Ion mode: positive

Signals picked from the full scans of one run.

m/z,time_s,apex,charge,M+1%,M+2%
365.122,86,8.1e0,-,-,-
104.105,86,2.9e1,-,-,-
152.057,86,1.5e1,-,-,-
453.980,86,1.4e1,-,-,-
102.054,87,1.3e1,-,-,-
147.028,87,1.2e1,-,-,-
113.968,88,2.9e1,-,-,-
257.958,88,1.0e1,-,-,-
461.987,88,2.0e1,-,-,-
449.980,90,5.1e1,-,-,-
125.026,90,4.0e1,-,-,-
222.061,90,2.7e1,-,-,-
187.027,90,1.5e1,-,-,-
143.036,90,4.7e1,-,-,-
113.024,90,4.3e1,-,-,-
141.019,90,3.0e1,-,-,-
451.999,90,1.5e1,-,-,-
227.022,91,2.8e1,-,-,-
123.006,91,1.2e1,-,-,-
189.124,91,2.0e1,-,-,-
102.091,91,1.9e1,-,-,-
440.989,92,4.3e1,-,-,-
175.027,92,2.3e1,-,-,-
147.030,92,4.3e1,-,-,-
263.959,92,2.9e1,-,-,-
111.009,93,5.4e1,-,-,-
157.014,93,4.7e1,-,-,-
230.993,93,4.5e1,-,-,-
157.016,93,4.2e1,-,-,-
215.019,93,3.6e1,-,-,-
682.920,93,1.5e1,-,-,-
148.065,94,1.2e1,-,-,-
130.023,94,1.2e1,-,-,-
116.075,94,1.2e1,-,-,-
175.109,94,9.1e0,-,-,-
201.958,95,2.9e1,-,-,-
128.956,96,2.4e1,-,-,-
188.096,96,1.1e1,-,-,-
114.977,96,1.2e1,-,-,-
338.096,97,1.7e1,-,-,-
141.959,98,5.5e1,-,-,-
228.966,99,2.5e1,-,-,-
348.074,99,1.7e1,-,-,-
143.960,99,1.5e1,-,-,-
326.966,99,7.1e0,-,-,-
256.134,100,1.5e1,-,-,-
117.941,100,1.3e1,-,-,-
118.089,100,8.6e0,-,-,-
139.009,100,2.3e1,-,-,-
155.007,100,1.1e1,-,-,-
114.971,101,1.2e1,-,-,-
211.965,101,1.6e1,-,-,-
346.129,101,1.5e1,-,-,-
307.087,102,1.7e1,-,-,-
141.962,104,5.8e1,-,-,-
127.039,104,1.7e1,-,-,-
121.067,106,4.2e1,-,-,-
130.970,106,3.3e1,-,-,-
202.959,107,8.1e0,-,-,-
364.062,107,8.1e0,-,-,-
161.049,107,7.1e0,-,-,-
644.190,107,5.4e1,-,-,-
124.051,107,4.5e1,-,-,-
645.175,108,4.5e1,1,27,-
696.085,108,3.7e1,-,-,-
515.153,108,2.1e1,-,-,-
538.125,108,4.2e1,-,-,-
313.572,108,1.8e1,-,-,-
139.008,108,1.8e1,-,-,-
190.075,108,1.3e1,-,-,-
698.102,108,1.1e1,-,-,-
343.101,108,1.0e1,-,-,-
217.121,109,1.1e1,-,-,-
117.933,109,8.1e0,-,-,-
205.038,111,3.2e1,-,-,-
119.050,112,4.9e1,-,-,-
241.154,112,4.6e1,-,-,-
102.091,112,1.6e1,-,-,-
486.118,112,1.6e1,-,-,-
145.017,112,1.1e1,-,-,-
615.163,113,5.3e1,-,-,-
152.058,113,5.1e1,-,-,-
538.138,113,3.0e1,-,-,-
189.956,113,1.9e1,-,-,-
381.089,113,1.4e1,-,-,-
289.976,113,3.1e1,-,-,-
298.573,113,2.9e1,-,-,-
213.980,114,1.6e1,-,-,-
111.023,114,1.3e1,-,-,-
143.118,114,1.0e1,-,-,-
170.046,115,4.5e1,-,-,-
205.038,115,3.6e1,-,-,-
157.047,116,1.0e1,-,-,-
117.935,118,8.1e0,-,-,-
270.115,118,5.0e1,-,-,-
121.069,118,1.6e1,-,-,-
145.929,118,1.1e1,-,-,-
237.095,119,1.1e1,-,-,-
158.961,120,4.5e1,-,-,-
219.140,120,4.4e1,-,-,-
130.969,120,3.3e1,-,-,-
158.008,120,7.5e0,-,-,-
116.071,121,3.2e1,-,-,-
330.168,121,2.3e1,-,-,-
258.153,122,3.3e1,-,-,-
284.101,123,5.0e1,-,-,-
143.962,124,1.3e1,-,-,-
139.017,124,8.1e0,-,-,-
117.936,126,9.0e0,-,-,-
145.931,126,1.4e1,-,-,-
318.173,127,7.1e0,-,-,-
241.164,128,2.2e1,-,-,-
113.965,129,4.8e1,-,-,-
123.045,129,1.1e1,-,-,-
145.056,130,8.1e0,-,-,-
143.956,130,9.1e0,-,-,-
113.968,131,5.2e1,-,-,-
130.969,131,3.4e1,-,-,-
481.112,132,2.3e1,-,-,-
111.024,132,2.0e1,-,-,-
574.133,132,9.1e0,-,-,-
128.954,132,3.9e1,-,-,-
186.960,132,2.5e1,-,-,-
158.005,134,1.5e1,-,-,-
145.934,134,1.2e1,-,-,-
117.939,134,9.1e0,-,-,-
203.143,135,5.3e1,-,-,-
160.077,136,3.1e1,-,-,-
186.962,136,2.2e1,-,-,-
139.030,136,9.1e0,-,-,-
114.968,136,9.1e0,-,-,-
102.093,139,2.1e1,-,-,-
189.124,140,4.2e1,-,-,-
128.954,140,3.7e1,-,-,-
388.224,140,2.8e1,-,-,-
112.015,140,9.1e0,-,-,-
283.136,140,4.2e1,-,-,-
120.085,141,8.1e0,-,-,-
186.958,141,1.9e1,-,-,-
322.079,141,8.1e0,-,-,-
154.999,142,1.6e1,-,-,-
143.959,142,1.0e1,-,-,-
304.158,143,1.0e1,-,-,-
376.176,143,7.5e0,-,-,-
318.176,144,2.5e1,-,-,-
179.054,144,1.2e1,-,-,-
121.087,145,9.1e0,-,-,-
139.026,145,8.1e0,-,-,-
305.125,146,2.8e1,-,-,-
112.016,146,9.1e0,-,-,-
114.969,147,1.0e1,-,-,-
115.961,147,9.1e0,-,-,-
138.051,148,1.6e1,-,-,-
201.010,149,8.1e0,-,-,-
111.022,149,1.7e1,-,-,-
116.073,150,2.1e1,-,-,-
219.971,151,4.5e1,-,-,-
186.962,151,2.4e1,-,-,-
189.957,151,2.2e1,-,-,-
103.058,153,5.4e1,-,-,-
149.061,153,5.0e1,-,-,-
145.933,153,1.1e1,-,-,-
338.113,154,1.5e1,-,-,-
434.166,156,4.1e1,-,-,-
110.019,156,8.0e0,-,-,-
117.938,157,9.1e0,-,-,-
504.235,157,1.3e1,-,-,-
100.509,159,1.0e1,-,-,-
111.022,159,2.5e1,-,-,-
619.271,159,8.1e0,-,-,-
185.130,159,7.1e0,-,-,-
182.972,160,1.0e1,-,-,-
156.963,160,7.1e0,-,-,-
141.964,161,5.0e1,-,-,-
186.962,161,2.0e1,-,-,-
113.967,161,5.5e1,-,-,-
331.198,161,7.3e0,-,-,-
111.985,162,1.3e1,-,-,-
308.095,163,2.9e1,-,-,-
304.197,163,1.0e1,-,-,-
404.153,163,5.1e1,-,-,-
128.955,163,4.0e1,-,-,-
132.106,163,1.2e1,-,-,-
290.174,164,1.5e1,-,-,-
115.964,164,9.5e0,-,-,-
139.025,164,9.1e0,-,-,-
112.957,164,1.0e1,-,-,-
158.084,165,1.9e1,-,-,-
102.093,165,2.9e1,-,-,-
360.222,165,1.5e1,-,-,-
308.101,166,3.7e1,-,-,-
154.999,166,1.8e1,-,-,-
145.933,167,1.3e1,-,-,-
358.198,167,8.1e0,-,-,-
242.146,167,1.7e1,-,-,-
213.161,168,9.1e0,-,-,-
120.079,168,8.1e0,-,-,-
100.510,168,9.1e0,-,-,-
130.968,169,3.4e1,-,-,-
114.971,169,1.6e1,-,-,-
177.059,170,8.1e0,-,-,-
159.032,171,3.6e1,-,-,-
132.102,171,2.9e1,-,-,-
155.004,173,2.1e1,-,-,-
171.991,173,7.1e0,-,-,-
143.964,173,8.1e0,-,-,-
111.021,174,2.6e1,-,-,-
130.971,174,4.1e1,-,-,-
231.179,174,3.9e1,-,-,-
328.201,176,9.1e0,-,-,-
319.142,176,4.7e1,-,-,-
243.138,176,3.8e1,-,-,-
128.955,176,3.7e1,-,-,-
247.133,176,2.4e1,-,-,-
143.960,178,7.1e0,-,-,-
229.158,179,2.4e1,-,-,-
182.988,179,7.1e0,-,-,-
130.970,179,3.5e1,-,-,-
128.952,180,3.3e1,-,-,-
186.959,180,2.4e1,-,-,-
156.968,181,7.1e0,-,-,-
261.138,182,8.7e0,-,-,-
112.962,182,1.3e1,-,-,-
116.070,183,8.1e0,-,-,-
186.963,183,1.9e1,-,-,-
100.511,184,8.1e0,-,-,-
114.971,185,1.2e1,-,-,-
128.955,185,3.5e1,1,11,-
145.937,186,1.5e1,-,-,-
141.961,186,5.7e1,-,-,-
110.020,187,1.1e1,-,-,-
158.006,187,1.6e1,-,-,-
117.941,187,9.9e0,-,-,-
700.164,189,4.3e1,-,-,-
111.020,189,2.2e1,-,-,-
186.958,190,2.1e1,-,-,-
115.967,190,9.9e0,-,-,-
139.027,190,7.6e0,-,-,-
116.070,190,1.0e1,-,-,-
114.972,191,1.0e1,-,-,-
146.063,192,4.9e1,-,-,-
159.093,192,2.4e1,-,-,-
209.093,192,2.4e1,-,-,-
192.069,192,2.6e1,-,-,-
130.069,192,1.7e1,-,-,-
154.998,193,1.5e1,-,-,-
112.964,193,1.1e1,-,-,-
113.063,193,8.1e0,-,-,-
165.058,194,1.2e1,-,-,-
113.966,195,5.8e1,-,-,-
186.960,195,3.0e1,-,-,-
166.087,195,2.0e1,-,-,-
169.976,195,9.1e0,-,-,-
114.976,196,1.3e1,-,-,-
111.021,197,2.6e1,-,-,-
743.198,197,1.7e1,-,-,-
158.003,197,1.2e1,-,-,-
494.171,198,1.0e1,-,-,-
115.966,199,1.4e1,-,-,-
142.965,199,1.0e1,-,-,-
171.068,199,2.2e1,-,-,-
391.302,199,7.1e0,-,-,-
128.955,200,4.6e1,-,-,-
169.984,200,8.1e0,-,-,-
155.002,200,1.9e1,-,-,-
757.234,200,1.8e1,-,-,-
600.150,202,1.3e1,-,-,-
117.093,202,9.1e0,-,-,-
139.026,202,7.1e0,-,-,-
599.164,203,4.5e1,-,-,-
111.983,203,1.3e1,-,-,-
102.016,203,8.1e0,-,-,-
112.016,204,9.1e0,-,-,-
115.964,207,1.2e1,-,-,-
139.987,207,9.1e0,-,-,-
141.960,208,4.8e1,-,-,-
787.244,208,2.1e1,-,-,-
102.093,208,2.1e1,-,-,-
155.004,209,1.5e1,-,-,-
611.173,210,5.7e1,-,-,-
145.935,211,1.2e1,-,-,-
186.959,212,3.5e1,-,-,-
130.162,212,1.0e1,-,-,-
436.178,213,5.5e1,-,-,-
233.988,214,1.9e1,-,-,-
163.099,214,1.2e1,-,-,-
159.966,215,1.3e1,-,-,-
681.099,216,2.3e1,-,-,-
635.083,216,2.3e1,-,-,-
327.205,216,2.0e1,-,-,-
147.049,216,7.6e0,-,-,-
608.116,216,5.5e1,1,37,-
597.161,216,2.8e1,-,-,-
603.131,217,2.5e1,-,-,-
427.170,217,2.4e1,-,-,-
636.085,217,1.8e1,-,-,-
579.132,217,4.4e1,-,-,-
319.149,218,1.2e1,-,-,-
113.966,218,5.8e1,-,-,-
169.980,218,1.4e1,-,-,-
141.959,220,5.1e1,-,-,-
111.021,220,3.0e1,-,-,-
467.128,220,4.9e1,-,-,-
449.110,220,4.6e1,-,-,-
158.002,222,1.3e1,-,-,-
169.988,222,9.1e0,-,-,-
156.970,222,8.1e0,-,-,-
401.171,222,5.1e1,-,-,-
147.049,222,3.3e1,-,-,-
112.015,222,1.2e1,-,-,-
112.959,223,1.2e1,-,-,-
100.509,223,9.1e0,-,-,-
727.224,224,2.0e1,-,-,-
130.969,225,5.1e1,-,-,-
406.167,225,5.4e1,-,-,-
115.968,225,9.1e0,-,-,-
201.007,225,9.1e0,-,-,-
145.927,225,8.1e0,-,-,-
743.202,226,1.4e1,-,-,-
265.159,227,5.8e1,-,-,-
683.084,227,1.6e1,-,-,-
338.551,227,3.4e1,-,-,-
1794.387,227,2.5e1,-,-,-
619.115,227,2.1e1,-,-,-
681.079,228,4.8e1,-,-,-
609.112,228,3.6e1,-,-,-
724.067,228,2.5e1,-,-,-
547.593,228,1.4e1,-,-,-
635.078,228,5.5e1,-,-,-
564.160,228,4.7e1,-,-,-
604.144,228,3.0e1,-,-,-
319.043,229,1.3e1,-,-,-
727.221,230,5.2e1,-,-,-
728.196,230,1.5e1,-,-,-
155.003,231,1.2e1,-,-,-
564.145,231,3.1e1,-,-,-
629.138,231,1.0e1,-,-,-
318.043,232,2.0e1,-,-,-
110.019,232,9.1e0,-,-,-
422.161,232,4.1e1,-,-,-
1200.239,232,1.8e1,-,-,-
171.113,232,1.1e1,-,-,-
592.116,233,4.5e1,1,41,-
599.606,233,2.3e1,-,-,-
159.971,233,7.1e0,-,-,-
1129.309,233,5.5e1,-,-,-
377.151,233,1.4e1,-,-,-
304.014,234,2.4e1,-,-,-
708.052,234,9.1e0,-,-,-
723.092,234,4.9e1,-,-,-
102.095,234,2.0e1,-,-,-
209.159,235,5.3e1,-,-,-
609.152,235,4.8e1,-,-,-
666.095,235,3.4e1,-,-,-
667.089,235,3.1e1,-,-,-
545.045,235,2.5e1,-,-,-
332.538,235,7.1e0,-,-,-
1275.240,236,3.3e1,-,-,-
633.145,236,3.1e1,-,-,-
333.043,236,1.7e1,-,-,-
158.006,236,1.5e1,-,-,-
143.963,236,1.2e1,-,-,-
516.172,237,9.4e0,-,-,-
757.206,237,3.1e1,-,-,-
640.281,237,3.0e1,-,-,-
186.959,237,2.8e1,-,-,-
128.955,238,4.6e1,-,-,-
422.169,239,4.8e1,-,-,-
112.017,239,1.1e1,-,-,-
110.018,239,1.2e1,-,-,-
111.024,240,3.0e1,-,-,-
597.177,240,1.9e1,-,-,-
112.022,240,1.6e1,-,-,-
115.967,240,1.4e1,-,-,-
100.506,240,9.1e0,-,-,-
111.019,240,3.1e1,-,-,-
112.963,240,1.3e1,-,-,-
156.970,240,7.1e0,-,-,-
113.966,241,5.5e1,-,-,-
337.061,241,5.4e1,-,-,-
102.094,243,2.3e1,-,-,-
416.234,243,1.3e1,-,-,-
182.979,243,9.6e0,-,-,-
619.075,243,5.8e1,-,-,-
592.619,243,4.5e1,-,-,-
445.117,243,3.6e1,-,-,-
331.061,243,1.9e1,-,-,-
139.022,243,7.1e0,-,-,-
1746.385,244,4.6e1,-,-,-
591.615,244,4.3e1,-,-,-
565.410,244,3.5e1,-,-,-
584.126,244,1.7e1,-,-,-
1181.220,244,8.1e0,-,-,-
446.112,244,7.1e0,-,-,-
728.210,245,1.9e1,-,-,-
581.148,246,2.0e1,-,-,-
158.010,246,1.2e1,-,-,-
182.986,247,9.5e0,-,-,-
128.952,247,2.7e1,-,-,-
186.957,247,2.1e1,-,-,-
